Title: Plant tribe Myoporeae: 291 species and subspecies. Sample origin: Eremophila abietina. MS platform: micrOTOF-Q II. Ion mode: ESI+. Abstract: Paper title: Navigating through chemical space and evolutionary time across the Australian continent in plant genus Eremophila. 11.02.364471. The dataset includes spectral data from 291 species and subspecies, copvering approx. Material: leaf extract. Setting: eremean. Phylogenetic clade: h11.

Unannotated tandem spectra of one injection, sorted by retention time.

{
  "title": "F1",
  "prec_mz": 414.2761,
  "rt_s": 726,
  "moz": [81.069, 93.069, 95.086, 99.081, 107.085, 135.116, 173.130, 241.196, 251.182, 269.189, 273.149, 287.199, 288.203, 297.184, 301.216, 315.194, 316.199, 319.226, 329.210, 330.215, 347.222, 348.224],
  "int": [9, 6, 4, 15, 6, 8, 6, 12, 5, 18, 4, 20, 5, 16, 12, 36, 8, 5, 22, 6, 100, 24]
}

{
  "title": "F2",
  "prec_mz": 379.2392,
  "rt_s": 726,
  "moz": [81.070, 93.070, 95.085, 99.080, 107.086, 109.100, 121.101, 133.100, 135.116, 145.101, 147.116, 159.116, 171.116, 173.132, 185.131, 241.195, 251.179, 269.191, 287.201, 297.184, 315.194, 347.222],
  "int": [73, 72, 41, 95, 56, 28, 35, 36, 38, 30, 35, 35, 27, 55, 38, 64, 37, 72, 100, 46, 79, 66]
}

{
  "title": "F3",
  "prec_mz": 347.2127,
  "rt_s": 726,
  "moz": [81.068, 93.070, 95.085, 107.085, 109.105, 121.100, 123.118, 133.100, 135.117, 145.100, 147.116, 151.075, 159.115, 165.089, 173.132, 185.130, 191.106, 191.138, 241.194, 269.189, 287.201, 315.196],
  "int": [74, 61, 59, 77, 27, 43, 27, 40, 55, 35, 27, 100, 27, 33, 65, 29, 47, 29, 35, 42, 90, 47]
}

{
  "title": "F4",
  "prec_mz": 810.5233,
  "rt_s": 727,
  "moz": [347.222, 348.223, 379.247, 380.251, 397.258, 398.263, 414.283, 415.284],
  "int": [22, 6, 82, 22, 100, 27, 50, 10]
}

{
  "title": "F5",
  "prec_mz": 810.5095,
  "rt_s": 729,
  "moz": [347.220, 379.247, 380.248, 397.258, 398.259, 414.287, 415.293],
  "int": [24, 91, 22, 100, 24, 44, 11]
}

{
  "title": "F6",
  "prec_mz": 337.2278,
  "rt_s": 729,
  "moz": [67.053, 69.070, 81.069, 83.085, 93.070, 95.086, 97.104, 107.086, 109.101, 119.085, 121.100, 123.115, 131.087, 133.100, 135.115, 145.100, 147.115, 149.131, 159.117, 161.133, 175.147, 301.215],
  "int": [31, 34, 54, 49, 60, 100, 30, 58, 91, 42, 63, 39, 31, 48, 36, 30, 76, 30, 31, 63, 30, 37]
}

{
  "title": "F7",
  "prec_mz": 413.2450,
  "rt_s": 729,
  "moz": [81.070, 93.070, 95.084, 99.081, 107.086, 123.116, 133.102, 135.117, 163.148, 173.132, 241.195, 251.178, 269.192, 287.199, 297.184, 301.218, 315.194, 316.204, 319.224, 329.210, 347.221, 348.224],
  "int": [7, 6, 7, 16, 10, 6, 5, 9, 5, 8, 15, 5, 20, 23, 17, 14, 38, 5, 7, 26, 100, 17]
}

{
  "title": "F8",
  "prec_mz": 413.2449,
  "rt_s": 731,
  "moz": [81.069, 93.070, 95.085, 99.081, 107.086, 123.117, 133.100, 135.115, 145.099, 147.115, 163.147, 173.130, 241.194, 251.179, 269.190, 287.201, 297.184, 301.217, 315.193, 329.209, 347.221, 348.226],
  "int": [19, 25, 12, 23, 25, 13, 13, 13, 13, 12, 13, 13, 18, 12, 31, 30, 32, 22, 44, 31, 100, 18]
}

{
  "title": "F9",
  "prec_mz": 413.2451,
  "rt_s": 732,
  "moz": [81.069, 93.070, 95.085, 99.081, 107.085, 109.101, 121.101, 123.116, 133.101, 135.116, 147.116, 173.132, 241.193, 251.178, 269.189, 287.200, 297.186, 301.217, 315.194, 329.211, 347.222, 348.221],
  "int": [32, 36, 20, 33, 41, 16, 17, 30, 18, 17, 21, 17, 29, 17, 33, 42, 28, 29, 60, 34, 100, 22]
}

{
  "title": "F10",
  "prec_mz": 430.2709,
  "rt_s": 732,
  "moz": [81.071, 93.069, 95.084, 99.080, 107.085, 111.077, 121.100, 123.117, 133.100, 145.100, 199.149, 241.193, 245.147, 269.189, 285.176, 287.201, 297.185, 301.217, 315.194, 329.212, 347.222, 348.226],
  "int": [29, 30, 20, 29, 43, 18, 18, 48, 20, 15, 23, 20, 16, 32, 16, 27, 29, 34, 54, 45, 100, 36]
}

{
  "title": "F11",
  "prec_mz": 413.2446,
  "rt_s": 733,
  "moz": [81.070, 93.069, 95.085, 99.081, 107.086, 109.101, 119.085, 121.100, 123.116, 133.100, 135.118, 163.147, 173.131, 241.195, 269.190, 287.201, 297.184, 301.216, 315.196, 329.210, 347.221, 348.223],
  "int": [31, 47, 25, 37, 60, 19, 22, 25, 36, 26, 22, 20, 20, 33, 47, 45, 43, 32, 69, 45, 100, 23]
}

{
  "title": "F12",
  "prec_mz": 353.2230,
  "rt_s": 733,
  "moz": [95.086, 105.070, 107.085, 109.101, 119.087, 121.102, 123.117, 131.086, 133.101, 134.106, 135.117, 147.116, 151.111, 161.132, 173.130, 175.147, 193.120, 211.149, 253.192, 289.213, 299.199, 317.211],
  "int": [15, 21, 37, 23, 23, 21, 32, 13, 100, 13, 13, 29, 38, 14, 15, 17, 12, 20, 14, 17, 32, 16]
}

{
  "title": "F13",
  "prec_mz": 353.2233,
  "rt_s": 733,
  "moz": [95.086, 105.070, 107.086, 109.100, 119.084, 121.101, 123.117, 131.086, 133.101, 135.118, 145.101, 147.117, 151.112, 161.133, 173.133, 175.146, 193.124, 197.129, 211.145, 253.194, 299.200, 317.211],
  "int": [14, 26, 34, 20, 27, 23, 38, 14, 100, 20, 15, 38, 39, 14, 14, 20, 13, 15, 15, 14, 37, 17]
}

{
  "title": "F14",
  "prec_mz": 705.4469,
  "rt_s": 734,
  "moz": [299.198, 317.212, 318.213, 335.220, 336.224, 337.231, 353.232, 354.238],
  "int": [5, 21, 4, 100, 19, 4, 52, 11]
}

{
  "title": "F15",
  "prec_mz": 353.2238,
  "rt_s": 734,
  "moz": [81.070, 93.070, 95.086, 105.070, 107.086, 109.101, 119.087, 121.101, 123.117, 133.101, 135.118, 137.096, 147.116, 151.110, 159.118, 161.132, 175.149, 197.133, 211.149, 289.215, 299.202, 317.213],
  "int": [15, 18, 16, 15, 37, 22, 25, 21, 32, 100, 13, 12, 35, 48, 13, 16, 18, 14, 12, 14, 38, 15]
}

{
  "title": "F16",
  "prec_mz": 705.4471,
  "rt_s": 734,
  "moz": [299.198, 317.211, 318.212, 335.221, 336.225, 353.232, 354.235],
  "int": [6, 22, 5, 100, 22, 55, 13]
}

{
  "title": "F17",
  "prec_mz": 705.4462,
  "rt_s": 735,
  "moz": [299.200, 317.211, 318.213, 335.221, 336.224, 353.232, 354.235],
  "int": [7, 22, 5, 100, 21, 55, 13]
}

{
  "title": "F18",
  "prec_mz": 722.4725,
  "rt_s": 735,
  "moz": [317.212, 335.221, 336.222, 353.232, 354.235, 370.257],
  "int": [5, 35, 6, 100, 21, 5]
}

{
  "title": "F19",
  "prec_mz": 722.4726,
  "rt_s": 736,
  "moz": [317.209, 335.222, 336.225, 353.232, 354.233],
  "int": [5, 36, 8, 100, 24]
}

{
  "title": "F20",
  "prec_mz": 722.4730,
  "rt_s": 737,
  "moz": [317.213, 335.221, 336.226, 353.231, 354.236],
  "int": [5, 37, 9, 100, 20]
}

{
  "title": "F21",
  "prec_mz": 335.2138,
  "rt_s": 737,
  "moz": [81.069, 93.070, 95.086, 107.086, 109.064, 109.101, 119.086, 121.101, 123.080, 123.116, 131.085, 133.101, 135.115, 145.101, 147.116, 151.111, 159.117, 161.132, 173.130, 175.146, 283.203, 301.216],
  "int": [42, 48, 66, 64, 90, 44, 53, 54, 33, 51, 35, 100, 49, 74, 57, 43, 32, 36, 29, 58, 30, 53]
}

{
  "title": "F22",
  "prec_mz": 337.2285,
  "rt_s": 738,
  "moz": [81.070, 93.070, 95.086, 105.069, 107.085, 109.065, 109.100, 119.085, 121.102, 123.117, 133.100, 135.079, 135.115, 145.100, 147.115, 159.117, 163.113, 191.143, 199.146, 255.210, 283.203, 301.213],
  "int": [34, 33, 43, 32, 54, 100, 47, 37, 38, 31, 49, 31, 37, 83, 43, 41, 30, 30, 32, 49, 46, 44]
}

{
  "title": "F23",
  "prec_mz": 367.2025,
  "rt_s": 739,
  "moz": [71.047, 81.070, 93.070, 95.084, 105.069, 107.083, 109.097, 111.078, 112.081, 121.062, 121.102, 123.077, 133.100, 137.097, 137.133, 139.075, 147.116, 165.127, 167.071, 168.073, 299.200, 335.211],
  "int": [9, 24, 28, 15, 10, 9, 4, 18, 6, 13, 9, 8, 7, 5, 23, 11, 26, 20, 100, 7, 4, 4]
}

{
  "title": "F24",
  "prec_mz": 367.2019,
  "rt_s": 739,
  "moz": [67.053, 71.049, 81.070, 91.054, 93.070, 95.086, 105.069, 107.086, 111.080, 121.065, 121.103, 123.080, 123.112, 135.115, 137.132, 139.076, 147.116, 151.110, 165.127, 167.069, 168.075, 273.220],
  "int": [5, 8, 20, 5, 37, 16, 13, 10, 19, 13, 10, 7, 5, 5, 25, 7, 24, 6, 16, 100, 11, 5]
}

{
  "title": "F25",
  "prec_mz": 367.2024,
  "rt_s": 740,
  "moz": [71.049, 73.063, 79.053, 81.071, 93.071, 95.085, 105.070, 107.086, 109.062, 109.099, 111.079, 121.065, 121.102, 123.079, 123.113, 137.133, 139.074, 147.118, 165.129, 167.070, 168.075, 185.081],
  "int": [6, 5, 5, 17, 32, 17, 9, 8, 5, 6, 17, 10, 14, 9, 4, 12, 10, 15, 18, 100, 10, 6]
}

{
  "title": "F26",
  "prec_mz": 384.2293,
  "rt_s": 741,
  "moz": [67.055, 71.048, 73.063, 81.069, 93.070, 94.082, 95.086, 105.073, 107.085, 111.079, 121.064, 121.101, 123.079, 137.131, 139.076, 147.116, 148.123, 165.127, 166.137, 167.070, 168.075, 185.081],
  "int": [4, 9, 7, 7, 27, 5, 8, 5, 7, 9, 5, 12, 6, 23, 11, 25, 5, 29, 5, 100, 7, 10]
}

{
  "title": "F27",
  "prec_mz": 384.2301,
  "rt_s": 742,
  "moz": [67.053, 81.069, 82.069, 93.069, 95.084, 105.073, 107.083, 111.080, 121.068, 121.100, 135.124, 137.131, 139.073, 145.098, 147.117, 165.127, 166.130, 167.071, 168.073, 185.080, 187.108, 285.180],
  "int": [4, 16, 4, 31, 18, 5, 15, 8, 8, 16, 5, 28, 9, 5, 36, 42, 5, 100, 12, 14, 4, 4]
}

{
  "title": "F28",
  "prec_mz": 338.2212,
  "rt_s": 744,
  "moz": [81.069, 93.068, 95.086, 105.069, 107.085, 109.065, 109.102, 111.080, 119.086, 121.100, 123.079, 123.117, 131.083, 133.101, 135.116, 145.101, 147.117, 149.095, 161.098, 161.130, 285.182, 303.193],
  "int": [91, 56, 100, 35, 61, 36, 67, 47, 51, 78, 35, 42, 33, 69, 63, 63, 45, 40, 34, 59, 51, 44]
}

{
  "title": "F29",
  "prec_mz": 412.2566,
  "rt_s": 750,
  "moz": [93.069, 95.086, 107.084, 121.102, 137.133, 147.116, 163.151, 165.128, 183.140, 239.177, 257.183, 267.177, 285.188, 303.196, 313.180, 314.179, 315.198, 331.190, 332.191, 347.220, 363.215, 364.214],
  "int": [16, 13, 24, 17, 14, 22, 13, 29, 15, 14, 13, 16, 33, 28, 34, 20, 15, 82, 16, 20, 100, 22]
}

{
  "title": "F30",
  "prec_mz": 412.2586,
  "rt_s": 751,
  "moz": [93.069, 121.100, 123.082, 123.114, 137.095, 147.115, 165.126, 183.141, 239.181, 267.178, 285.187, 287.199, 303.192, 313.182, 314.186, 315.190, 331.191, 332.191, 345.203, 347.229, 363.216, 364.220],
  "int": [12, 16, 9, 11, 11, 10, 13, 13, 11, 10, 37, 10, 37, 37, 13, 10, 85, 20, 16, 20, 100, 24]
}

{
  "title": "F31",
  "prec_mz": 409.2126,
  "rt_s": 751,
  "moz": [93.070, 119.085, 121.104, 137.058, 145.098, 147.116, 165.057, 175.113, 203.102, 239.145, 239.177, 267.189, 271.164, 281.148, 285.183, 287.185, 299.164, 303.199, 313.181, 331.190, 345.200, 363.215],
  "int": [9, 12, 12, 24, 10, 10, 13, 16, 17, 11, 11, 18, 18, 12, 34, 9, 14, 31, 32, 61, 10, 100]
}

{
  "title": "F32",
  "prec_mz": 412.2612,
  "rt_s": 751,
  "moz": [81.070, 107.084, 121.103, 147.116, 151.074, 165.130, 175.109, 179.072, 179.105, 183.135, 267.169, 269.184, 285.184, 303.195, 304.200, 313.180, 314.184, 331.189, 332.190, 347.219, 363.216, 364.221],
  "int": [7, 12, 13, 9, 9, 13, 9, 9, 7, 12, 9, 8, 26, 34, 11, 50, 14, 80, 17, 10, 100, 22]
}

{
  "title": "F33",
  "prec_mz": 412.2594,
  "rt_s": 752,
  "moz": [121.102, 123.079, 147.116, 151.078, 163.149, 165.128, 183.137, 261.147, 267.180, 285.184, 286.185, 289.182, 303.196, 304.198, 313.179, 314.185, 331.190, 332.195, 345.202, 347.217, 363.218, 364.217],
  "int": [11, 7, 9, 8, 10, 13, 10, 7, 8, 30, 11, 9, 41, 13, 42, 11, 97, 20, 11, 10, 100, 35]
}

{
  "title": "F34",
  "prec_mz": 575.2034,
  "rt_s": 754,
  "moz": [153.126, 259.201, 363.069, 364.073, 365.082],
  "int": [11, 5, 100, 19, 5]
}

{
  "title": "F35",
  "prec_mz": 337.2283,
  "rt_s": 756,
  "moz": [69.068, 81.069, 83.083, 93.070, 95.087, 105.069, 107.084, 109.099, 119.085, 121.099, 123.080, 133.099, 135.115, 137.096, 145.099, 147.116, 149.131, 159.118, 161.095, 165.091, 175.146, 199.148],
  "int": [30, 46, 34, 76, 65, 30, 79, 98, 87, 54, 37, 40, 43, 100, 29, 35, 33, 42, 30, 45, 29, 35]
}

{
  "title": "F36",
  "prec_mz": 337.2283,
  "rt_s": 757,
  "moz": [81.069, 93.070, 95.085, 105.069, 107.085, 109.099, 119.086, 121.099, 123.080, 123.116, 131.084, 133.103, 135.079, 135.117, 137.096, 147.117, 149.096, 149.131, 159.116, 163.111, 165.089, 189.164],
  "int": [41, 67, 63, 49, 95, 78, 72, 53, 25, 30, 29, 45, 27, 53, 100, 54, 28, 40, 33, 26, 42, 25]
}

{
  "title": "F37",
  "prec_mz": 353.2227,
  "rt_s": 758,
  "moz": [79.053, 81.069, 93.070, 95.085, 105.070, 107.086, 109.099, 119.085, 121.099, 123.116, 131.085, 133.100, 135.079, 135.113, 137.095, 137.133, 147.117, 149.130, 153.091, 159.115, 163.072, 165.091],
  "int": [40, 63, 51, 68, 43, 100, 96, 49, 63, 55, 48, 71, 100, 39, 39, 41, 47, 39, 50, 50, 54, 39]
}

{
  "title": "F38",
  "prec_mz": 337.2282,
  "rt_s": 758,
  "moz": [81.070, 83.085, 93.070, 95.086, 107.086, 109.100, 119.085, 121.101, 123.079, 123.115, 133.101, 135.116, 137.095, 145.099, 147.116, 149.131, 159.115, 161.129, 165.090, 173.130, 189.125, 199.146],
  "int": [51, 30, 81, 58, 100, 65, 78, 61, 26, 30, 33, 42, 96, 27, 51, 27, 27, 29, 46, 31, 30, 30]
}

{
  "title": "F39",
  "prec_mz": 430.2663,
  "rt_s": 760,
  "moz": [81.071, 95.086, 99.079, 107.087, 109.098, 121.099, 123.120, 133.101, 137.130, 147.113, 165.128, 183.138, 184.144, 241.194, 269.191, 287.195, 297.182, 301.219, 315.196, 329.204, 347.223, 348.222],
  "int": [15, 14, 23, 17, 20, 24, 14, 14, 14, 14, 49, 65, 15, 13, 32, 19, 32, 22, 35, 56, 100, 30]
}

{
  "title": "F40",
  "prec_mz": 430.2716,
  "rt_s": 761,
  "moz": [81.071, 93.070, 99.079, 107.085, 121.103, 123.116, 145.100, 147.117, 165.125, 183.137, 241.195, 269.186, 287.202, 297.185, 301.218, 315.195, 316.198, 319.237, 329.209, 347.221, 348.225, 379.249],
  "int": [12, 13, 17, 19, 12, 9, 10, 10, 18, 26, 15, 20, 27, 19, 16, 30, 11, 12, 40, 100, 28, 9]
}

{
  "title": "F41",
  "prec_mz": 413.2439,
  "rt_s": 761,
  "moz": [81.070, 93.070, 95.085, 99.080, 107.084, 109.101, 121.102, 123.118, 133.102, 135.115, 147.115, 163.149, 165.126, 173.132, 241.195, 269.189, 287.200, 297.185, 301.215, 315.197, 329.207, 347.221],
  "int": [40, 39, 30, 39, 61, 24, 31, 34, 24, 30, 45, 36, 27, 27, 46, 59, 62, 57, 31, 70, 40, 100]
}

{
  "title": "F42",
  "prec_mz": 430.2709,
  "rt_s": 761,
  "moz": [93.069, 95.086, 99.081, 107.085, 109.099, 121.099, 123.117, 163.147, 165.127, 241.194, 251.181, 269.190, 287.200, 297.185, 301.212, 315.196, 316.195, 329.212, 330.218, 347.220, 348.228, 379.245],
  "int": [14, 10, 18, 18, 11, 13, 15, 12, 11, 17, 10, 24, 17, 16, 21, 34, 10, 36, 11, 100, 26, 15]
}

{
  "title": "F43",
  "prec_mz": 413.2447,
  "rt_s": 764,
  "moz": [81.069, 93.070, 95.085, 99.081, 107.085, 111.080, 121.100, 123.116, 133.100, 135.115, 147.116, 163.148, 173.132, 241.195, 269.189, 287.198, 297.184, 301.216, 315.194, 329.209, 347.222, 348.222],
  "int": [50, 55, 36, 49, 82, 30, 37, 56, 35, 27, 43, 25, 32, 44, 75, 76, 57, 40, 84, 56, 100, 26]
}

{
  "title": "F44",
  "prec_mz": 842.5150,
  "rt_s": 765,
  "moz": [347.224, 379.247, 413.254, 414.254, 415.254, 430.279, 431.276],
  "int": [4, 16, 100, 24, 4, 25, 7]
}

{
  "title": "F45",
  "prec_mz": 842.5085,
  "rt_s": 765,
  "moz": [347.224, 379.244, 413.253, 414.253, 430.283, 431.284],
  "int": [4, 15, 100, 28, 30, 7]
}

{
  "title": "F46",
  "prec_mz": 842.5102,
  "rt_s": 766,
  "moz": [347.217, 363.214, 379.252, 413.253, 414.258, 415.255, 430.280, 431.282],
  "int": [7, 4, 14, 100, 30, 9, 32, 9]
}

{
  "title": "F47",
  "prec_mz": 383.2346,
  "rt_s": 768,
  "moz": [67.053, 109.100, 110.106, 127.111, 128.114],
  "int": [7, 69, 5, 100, 10]
}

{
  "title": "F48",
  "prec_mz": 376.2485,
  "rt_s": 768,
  "moz": [81.070, 93.071, 105.087, 135.116, 137.059, 150.128, 163.072, 185.125, 199.144, 208.148, 209.126, 237.182, 269.196, 287.198, 292.203, 293.182, 294.197, 297.177, 302.184, 315.226, 347.218, 358.253],
  "int": [15, 15, 21, 15, 17, 20, 18, 15, 16, 24, 28, 21, 23, 15, 66, 50, 20, 29, 100, 16, 21, 21]
}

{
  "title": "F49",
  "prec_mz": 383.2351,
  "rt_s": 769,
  "moz": [81.071, 83.086, 109.100, 110.102, 127.110, 128.113],
  "int": [4, 5, 62, 6, 100, 13]
}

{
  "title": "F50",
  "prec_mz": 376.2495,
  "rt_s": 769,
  "moz": [57.071, 85.058, 99.079, 105.068, 141.070, 185.797, 191.111, 208.141, 209.129, 210.111, 211.109, 218.121, 219.107, 275.179, 292.201, 293.185, 294.188, 302.185, 303.195, 304.194, 358.240, 362.099],
  "int": [9, 5, 5, 7, 6, 5, 8, 7, 30, 8, 5, 8, 8, 12, 75, 69, 12, 100, 11, 7, 9, 6]
}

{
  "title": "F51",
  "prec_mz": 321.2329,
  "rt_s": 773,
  "moz": [69.069, 79.055, 81.070, 83.085, 93.070, 95.085, 105.071, 107.085, 109.101, 119.085, 121.103, 123.076, 123.117, 133.101, 135.118, 137.131, 145.100, 147.116, 149.131, 161.131, 163.152, 187.144],
  "int": [34, 23, 57, 27, 45, 100, 25, 80, 59, 26, 77, 21, 67, 35, 47, 20, 33, 35, 28, 20, 19, 21]
}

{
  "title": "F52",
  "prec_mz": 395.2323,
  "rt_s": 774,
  "moz": [81.070, 93.070, 99.078, 107.083, 123.115, 133.102, 137.058, 165.055, 169.084, 183.064, 267.173, 285.185, 286.184, 295.172, 303.197, 313.179, 317.206, 331.188, 345.205, 363.217, 376.261, 377.264],
  "int": [23, 18, 26, 63, 54, 38, 44, 64, 27, 26, 25, 68, 20, 26, 36, 80, 19, 63, 24, 33, 100, 45]
}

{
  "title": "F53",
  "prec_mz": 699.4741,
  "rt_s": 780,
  "moz": [339.249, 361.232, 362.234],
  "int": [11, 100, 21]
}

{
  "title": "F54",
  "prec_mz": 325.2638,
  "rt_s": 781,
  "moz": [67.053, 69.069, 79.055, 81.069, 83.085, 91.055, 93.070, 95.085, 105.068, 107.085, 109.101, 119.085, 121.101, 123.115, 133.100, 135.119, 137.133, 147.115, 149.132, 163.149, 175.147, 201.161],
  "int": [23, 30, 26, 88, 42, 18, 36, 100, 23, 63, 94, 31, 62, 45, 32, 32, 23, 27, 21, 18, 17, 17]
}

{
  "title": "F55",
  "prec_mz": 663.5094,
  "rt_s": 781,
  "moz": [289.250, 303.229, 321.240, 325.273, 326.276, 339.252, 340.256],
  "int": [4, 8, 10, 85, 20, 100, 18]
}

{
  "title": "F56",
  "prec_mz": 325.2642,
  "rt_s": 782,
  "moz": [67.054, 69.069, 79.055, 81.069, 83.085, 93.070, 95.086, 97.102, 105.070, 107.085, 109.101, 119.085, 121.101, 123.116, 133.101, 135.117, 137.131, 147.117, 149.132, 161.132, 163.147, 173.130],
  "int": [18, 27, 16, 57, 32, 46, 100, 15, 15, 39, 68, 17, 39, 47, 21, 28, 16, 16, 27, 15, 16, 13]
}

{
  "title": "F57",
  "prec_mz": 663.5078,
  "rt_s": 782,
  "moz": [307.263, 321.241, 325.271, 326.275, 339.251, 340.255],
  "int": [5, 8, 89, 20, 100, 25]
}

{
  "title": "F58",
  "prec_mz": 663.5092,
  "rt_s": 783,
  "moz": [303.231, 307.260, 321.239, 325.273, 326.275, 339.251, 340.253],
  "int": [6, 5, 9, 87, 18, 100, 23]
}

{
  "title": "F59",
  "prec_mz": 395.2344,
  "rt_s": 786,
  "moz": [133.102, 145.100, 159.116, 161.136, 171.117, 175.108, 183.117, 197.131, 199.147, 227.145, 239.179, 249.160, 257.187, 267.173, 273.148, 285.183, 286.184, 295.166, 313.176, 317.210, 376.253, 377.259],
  "int": [48, 34, 43, 34, 40, 32, 37, 39, 33, 36, 96, 37, 44, 88, 30, 100, 30, 56, 86, 41, 62, 31]
}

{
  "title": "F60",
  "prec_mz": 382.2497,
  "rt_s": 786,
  "moz": [81.070, 93.068, 95.085, 107.083, 109.100, 121.103, 123.117, 135.116, 173.134, 185.129, 241.191, 251.178, 269.187, 287.199, 288.201, 289.212, 297.181, 315.192, 316.197, 333.204, 334.211, 347.218],
  "int": [11, 19, 14, 15, 15, 13, 16, 19, 12, 11, 19, 13, 22, 56, 15, 14, 27, 100, 34, 86, 24, 18]
}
